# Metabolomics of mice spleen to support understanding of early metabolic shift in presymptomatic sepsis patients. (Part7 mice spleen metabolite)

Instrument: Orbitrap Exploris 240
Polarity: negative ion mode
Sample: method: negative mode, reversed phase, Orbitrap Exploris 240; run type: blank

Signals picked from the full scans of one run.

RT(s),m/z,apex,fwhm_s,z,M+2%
563,602.765,3.0e4,4,-,-
563,114.949,2.7e4,11,-,-
563,130.939,2.6e4,6,-,-
563,306.908,3.5e4,7,-,-
563,538.826,3.4e4,11,-,-
563,186.113,2.4e4,8,-,-
564,492.195,7.3e4,11,-,-
564,250.884,4.4e4,45,-,-
564,502.224,3.7e4,8,-,-
564,573.788,3.6e4,6,-,-
564,145.935,3.1e4,5,-,-
564,214.880,3.0e4,16,-,-
564,235.934,2.9e4,8,-,-
565,284.878,2.9e4,5,-,-
565,361.167,9.5e4,3,-,-
565,219.951,8.9e4,10,-,-
565,378.157,6.3e4,3,-,-
565,484.163,5.1e4,13,-,-
565,263.866,3.9e4,57,-,-
565,357.922,3.8e4,28,-,-
565,157.863,3.7e4,10,-,-
565,202.929,3.5e4,15,-,-
565,187.889,3.4e4,37,-,-
565,309.174,3.1e4,5,-,-
566,482.166,7.4e4,10,-,-
566,305.870,4.1e4,18,-,-
566,184.890,3.8e4,15,-,-
566,221.954,3.2e4,5,-,-
566,261.881,3.1e4,9,-,-
566,611.717,2.8e4,8,-,-
566,100.953,2.3e4,5,-,-
567,675.078,7.6e4,7,-,-
567,607.090,7.0e4,7,-,-
567,308.864,5.2e4,24,-,-
567,529.147,4.2e4,10,-,-
567,256.867,3.8e4,14,-,-
567,251.914,3.7e4,7,-,-
567,617.046,3.7e4,6,-,-
567,141.868,3.3e4,18,-,-
567,162.933,3.2e4,5,-,-
567,218.952,3.0e4,12,-,-
567,384.874,2.8e4,7,-,-
567,132.923,2.7e4,10,-,-
567,156.895,2.7e4,9,-,-
567,224.909,4.4e4,40,-,-
567,753.020,3.8e4,5,-,-
567,407.879,3.7e4,14,-,-
567,538.801,2.7e4,10,-,-
567,142.929,2.7e4,9,-,-
567,525.771,2.6e4,3,-,-
567,473.115,2.4e4,5,-,-
568,666.060,5.3e4,12,-,-
568,133.904,4.9e4,100,-,-
568,325.907,4.6e4,61,-,-
568,594.838,2.9e4,5,-,-
569,455.142,3.9e4,5,-,-
569,579.811,3.4e4,10,-,-
569,266.896,5.1e4,85,-,-
569,793.690,4.7e4,38,-,-
569,463.890,3.8e4,10,-,-
569,539.825,3.8e4,5,-,-
569,464.164,3.6e4,12,-,-
569,451.808,3.3e4,6,-,-
569,333.865,3.2e4,9,-,-
569,299.824,2.8e4,3,-,-
569,165.894,2.8e4,10,-,-
569,117.000,2.8e4,10,-,-
569,284.878,2.7e4,6,-,-
570,199.887,4.9e4,35,-,-
570,464.879,3.2e4,6,-,-
570,365.884,2.5e4,7,-,-
571,201.867,3.6e4,9,-,-
571,86.947,3.4e4,5,-,-
571,678.797,3.4e4,14,-,-
571,136.906,3.4e4,30,-,-
571,306.859,3.1e4,9,-,-
571,320.834,3.1e4,15,-,-
571,218.868,2.4e4,7,-,-
571,790.695,4.0e4,8,-,-
571,285.853,3.2e4,22,-,-
571,143.914,3.0e4,7,-,-
571,602.766,2.4e4,8,-,-
572,188.888,3.8e4,62,-,-
572,372.899,3.3e4,10,-,-
572,481.792,2.7e4,4,-,-
573,480.811,4.5e4,103,-,-
573,477.778,3.8e4,13,-,-
573,292.883,3.6e4,27,-,-
573,159.887,3.6e4,16,-,-
573,330.827,3.3e4,10,-,-
574,102.934,7.9e4,12,-,-
574,131.944,4.0e4,5,-,-
574,124.891,3.2e4,16,-,-
574,394.818,3.2e4,17,-,-
574,119.033,2.8e4,10,-,-
574,219.950,9.9e4,18,-,-
574,661.385,8.8e4,4,-,-
574,414.851,3.8e4,28,-,-
574,535.807,3.4e4,12,-,-
574,367.877,3.0e4,8,-,-
575,212.921,5.3e4,105,-,-
575,238.858,4.7e4,45,-,-
575,308.864,3.9e4,11,-,-
575,617.767,3.3e4,19,-,-
575,187.873,3.3e4,7,-,-
575,236.879,3.1e4,18,-,-
575,130.984,3.1e4,10,-,-
575,666.842,2.3e4,6,-,-
576,403.849,3.3e4,9,-,-
576,187.097,3.2e4,30,-,-
576,191.946,2.7e4,5,-,-
576,244.884,2.3e4,3,-,-
576,556.720,4.4e4,36,-,-
576,184.890,3.5e4,11,-,-
577,705.410,5.8e4,3,-,-
577,302.874,3.8e4,26,-,-
577,89.941,3.6e4,5,-,-
577,321.872,2.9e4,8,-,-
577,246.908,2.6e4,6,-,-
577,231.924,2.4e4,4,-,-
578,278.890,4.2e4,21,-,-
578,519.778,4.0e4,41,-,-
578,270.971,3.9e4,74,-,-
578,575.975,3.1e4,3,-,-
578,398.887,3.0e4,11,-,-
578,248.922,2.7e4,5,-,-
578,318.798,4.4e4,28,-,-
578,544.818,4.3e4,99,-,-
578,114.949,3.7e4,15,-,-
578,557.871,3.2e4,8,-,-
578,749.436,2.7e4,3,-,-
579,451.808,3.2e4,5,-,-
579,385.164,3.1e4,7,-,-
579,261.881,3.0e4,7,-,-
579,418.846,3.0e4,3,-,-
579,231.939,2.4e4,4,-,-
580,306.924,4.0e4,8,-,-
580,667.705,3.6e4,12,-,-
580,75.009,2.5e4,7,-,-
580,527.807,2.5e4,4,-,-
580,530.793,2.4e4,7,-,-
580,610.810,5.8e4,11,-,-
580,756.740,3.7e4,31,-,-
580,641.777,2.5e4,5,-,-
580,191.937,2.3e4,7,-,-
582,172.894,5.2e4,89,-,-
582,690.750,3.5e4,41,-,-
582,102.957,3.2e4,13,-,-
582,186.853,3.1e4,12,-,-
582,518.831,3.1e4,14,-,-
582,464.164,3.0e4,12,-,-
582,408.842,2.9e4,5,-,-
582,130.940,2.9e4,4,-,-
582,236.920,2.9e4,5,-,-
582,214.880,2.6e4,9,-,-
582,102.934,8.6e4,9,-,-
582,131.944,3.5e4,11,-,-
582,679.704,2.7e4,12,-,-
582,176.875,2.5e4,4,-,-
583,598.854,5.2e4,68,-,-
583,342.854,4.3e4,9,-,-
583,256.867,3.6e4,24,-,-
583,292.883,2.8e4,8,-,-
584,541.823,3.3e4,11,-,-
584,766.696,3.1e4,5,-,-
584,126.905,3.0e4,20,-,-
584,483.792,2.9e4,9,-,-
584,159.947,2.7e4,7,-,-
584,344.864,4.0e4,4,-,-
584,182.902,3.7e4,37,-,-
584,218.868,3.1e4,9,-,-
584,117.000,2.4e4,7,-,-
584,520.910,2.4e4,8,-,-
585,209.919,4.6e4,11,-,-
585,318.872,3.5e4,7,-,-
585,165.894,3.0e4,9,-,-
585,178.961,3.0e4,3,-,-
585,204.974,2.6e4,10,-,-
586,174.952,3.7e4,28,-,-
586,397.138,2.8e4,5,-,-
586,678.797,2.8e4,4,-,-
586,223.901,9.6e4,3,-,-
586,241.914,7.6e4,3,-,-
586,507.876,4.4e4,40,-,-
586,225.799,4.0e4,15,-,-
586,244.884,2.9e4,3,-,-
586,142.929,2.3e4,3,-,-
587,175.962,5.4e4,28,-,-
587,285.853,3.7e4,17,-,-
587,744.785,3.3e4,12,-,-
587,147.942,2.9e4,6,-,-
587,333.864,2.7e4,11,-,-
587,482.810,2.6e4,16,-,-
587,136.906,2.5e4,11,-,-
587,402.851,2.4e4,11,-,-
587,187.873,2.4e4,6,-,-
588,104.929,4.9e4,95,-,-
588,176.949,4.3e4,23,-,-
588,539.826,3.8e4,4,-,-
588,611.717,3.1e4,6,-,-
588,102.934,8.1e4,7,-,-
588,860.676,2.9e4,7,-,-
588,591.762,2.8e4,11,-,-
588,189.889,2.3e4,4,-,-
589,305.860,3.9e4,174,-,-
589,130.984,3.4e4,11,-,-
589,530.792,3.3e4,3,-,-
589,557.871,3.2e4,16,-,-
589,231.939,2.9e4,7,-,-
589,138.899,2.4e4,7,-,-
590,290.890,3.6e4,15,-,-
590,218.952,3.3e4,18,-,-
590,464.880,3.2e4,11,-,-
590,166.994,2.7e4,9,-,-
590,403.850,2.7e4,6,-,-
590,472.812,2.6e4,11,-,-
590,227.901,4.6e4,139,-,-
590,236.920,2.6e4,15,-,-
590,306.925,2.4e4,5,-,-
590,337.876,2.3e4,5,-,-
591,556.817,5.7e4,28,-,-
591,235.827,4.2e4,17,-,-
591,143.914,3.9e4,7,-,-
591,124.891,3.6e4,6,-,-
591,202.929,3.3e4,14,-,-
591,186.853,3.2e4,11,-,-
591,385.164,3.2e4,8,-,-
591,173.876,3.0e4,8,-,-
591,353.213,3.0e4,3,-,-
591,181.907,2.9e4,19,-,-
591,388.890,2.6e4,7,-,-
592,343.893,3.3e4,28,-,-
592,320.833,3.2e4,6,-,-
592,617.767,2.9e4,5,-,-
592,156.895,2.9e4,17,-,-
592,582.881,3.6e4,47,-,-
592,217.872,2.8e4,4,-,-
593,199.900,5.0e4,148,-,-
593,407.879,3.6e4,28,-,-
593,348.839,3.4e4,32,-,-
593,344.864,3.2e4,5,-,-
593,147.942,3.1e4,13,-,-
593,538.826,3.1e4,7,-,-
593,221.842,2.7e4,11,-,-
594,146.884,3.6e4,55,-,-
594,141.936,2.7e4,7,-,-
594,778.711,4.3e4,4,-,-
594,679.705,2.9e4,4,-,-
595,208.977,3.3e4,5,-,-
595,130.939,2.5e4,11,-,-
596,284.878,5.1e4,20,-,-
596,222.841,4.2e4,6,-,-
596,406.862,4.0e4,66,-,-
596,327.906,3.9e4,49,-,-
596,195.855,3.8e4,3,-,-
596,342.854,3.4e4,20,-,-
596,306.908,2.9e4,11,-,-
596,602.765,2.4e4,3,-,-
596,312.836,6.0e4,5,-,-
596,669.750,4.3e4,71,-,-
596,216.870,4.2e4,70,-,-
596,248.922,3.7e4,17,-,-
596,86.947,3.7e4,5,-,-
596,75.009,3.6e4,6,-,-
596,357.922,3.4e4,5,-,-
596,293.179,3.3e4,15,-,-
596,186.113,3.2e4,5,-,-
596,136.892,3.2e4,7,-,-
596,203.074,2.8e4,9,-,-
596,147.935,2.7e4,7,-,-
596,128.871,2.6e4,15,-,-
597,524.776,5.0e4,74,-,-
597,530.792,3.5e4,3,-,-
597,367.877,3.1e4,3,-,-
598,219.951,9.5e4,12,-,-
598,102.934,7.6e4,9,-,-
598,405.193,4.0e4,3,-,-
598,624.706,3.4e4,11,-,-
598,324.908,3.3e4,15,-,-
598,611.717,2.9e4,5,-,-
598,319.890,3.5e4,7,-,-
599,410.812,5.2e4,223,-,-
600,102.933,7.1e4,7,-,-
600,474.781,4.1e4,63,-,-
600,314.848,3.4e4,5,-,-
600,561.865,3.2e4,14,-,-
600,483.791,3.1e4,9,-,-
600,372.900,3.9e4,11,-,-
600,616.768,3.9e4,5,-,-
600,344.864,2.9e4,5,-,-
600,181.907,2.7e4,7,-,-
601,124.891,3.8e4,7,-,-
602,475.175,4.9e4,9,-,-
602,327.831,4.3e4,22,-,-
602,485.130,4.2e4,9,-,-
602,468.816,4.1e4,6,-,-
602,553.118,3.8e4,5,-,-
602,305.870,3.7e4,23,-,-
602,89.941,3.7e4,25,-,-
602,294.880,3.5e4,13,-,-
602,398.887,3.2e4,14,-,-
602,129.933,2.6e4,15,-,-
602,162.934,2.5e4,9,-,-
602,424.178,4.9e4,4,-,-
602,330.899,3.6e4,48,-,-
602,689.094,3.6e4,3,-,-
602,147.939,3.5e4,56,-,-
602,260.902,3.2e4,13,-,-
602,404.955,3.2e4,11,-,-
602,394.817,3.0e4,12,-,-
602,217.872,2.7e4,5,-,-
602,209.929,2.7e4,3,-,-
603,341.076,8.3e4,3,-,-
603,426.829,5.4e4,122,-,-
603,390.099,4.9e4,4,-,-
603,318.070,4.7e4,4,-,-
603,299.096,4.3e4,4,-,-
603,376.119,4.0e4,3,-,-
603,517.779,3.6e4,29,-,-
603,621.106,3.2e4,4,-,-
603,262.858,2.8e4,5,-,-
603,219.951,1.0e5,13,-,-
603,370.041,6.1e4,3,-,-
603,278.890,4.1e4,32,-,-
603,463.890,4.1e4,23,-,-
603,199.887,3.8e4,7,-,-
603,184.890,3.6e4,12,-,-
604,678.797,4.0e4,17,-,-
604,348.839,3.1e4,4,-,-
604,477.778,2.8e4,5,-,-
605,209.919,3.6e4,7,-,-
605,147.935,2.8e4,13,-,-
605,156.895,2.7e4,3,-,-
605,312.837,7.4e4,2,-,-
605,121.905,6.9e4,6,-,-
605,201.867,4.5e4,17,-,-
605,321.872,3.0e4,26,-,-
605,292.883,3.0e4,10,-,-
606,496.790,5.3e4,128,-,-
606,174.952,4.9e4,157,-,-
606,276.896,4.4e4,54,-,-
606,225.799,4.2e4,6,-,-
606,223.951,4.2e4,28,-,-
606,365.884,4.2e4,32,-,-
606,288.936,3.7e4,55,-,-
606,414.851,3.7e4,6,-,-
606,131.944,3.4e4,28,-,-
606,222.841,3.4e4,9,-,-
606,202.929,3.2e4,11,-,-
606,244.884,3.0e4,10,-,-
606,141.868,2.3e4,5,-,-
607,324.908,3.5e4,38,-,-
607,199.851,3.5e4,9,-,-
607,102.934,7.1e4,8,-,-
607,159.887,3.4e4,24,-,-
607,744.784,3.0e4,9,-,-
607,256.921,2.7e4,7,-,-
607,178.949,2.6e4,6,-,-
607,667.703,2.6e4,8,-,-
607,468.816,2.5e4,7,-,-
608,474.192,4.2e4,73,-,-
608,557.813,3.5e4,5,-,-
608,214.880,3.2e4,27,-,-
608,766.696,2.9e4,3,-,-
608,518.831,2.8e4,9,-,-
608,403.850,2.7e4,7,-,-
609,218.868,3.1e4,8,-,-
609,466.796,3.0e4,11,-,-
609,189.940,2.6e4,6,-,-
609,199.894,2.6e4,7,-,-
609,102.934,7.6e4,5,-,-
609,274.960,4.1e4,41,-,-
609,418.846,3.7e4,6,-,-
609,417.849,3.6e4,7,-,-
609,236.879,3.1e4,15,-,-
609,602.765,3.1e4,16,-,-
609,117.000,2.9e4,20,-,-
609,318.872,2.5e4,6,-,-
609,105.017,2.4e4,6,-,-
610,619.767,5.0e4,21,-,-
610,187.889,4.2e4,82,-,-
610,248.922,3.5e4,5,-,-
610,141.936,3.2e4,7,-,-
610,355.849,3.2e4,12,-,-
610,437.814,3.1e4,12,-,-
610,321.872,2.7e4,3,-,-
611,181.907,4.2e4,7,-,-
611,385.163,4.0e4,11,-,-
611,157.863,3.9e4,52,-,-
611,86.947,3.6e4,9,-,-
611,550.799,3.5e4,5,-,-
611,464.164,3.4e4,11,-,-
611,208.977,3.0e4,6,-,-
611,660.824,5.6e4,147,-,-
611,101.981,4.0e4,49,-,-
611,119.033,3.0e4,3,-,-
611,597.789,2.6e4,4,-,-
612,624.707,4.3e4,29,-,-
612,357.922,4.1e4,61,-,-
612,617.767,3.5e4,12,-,-
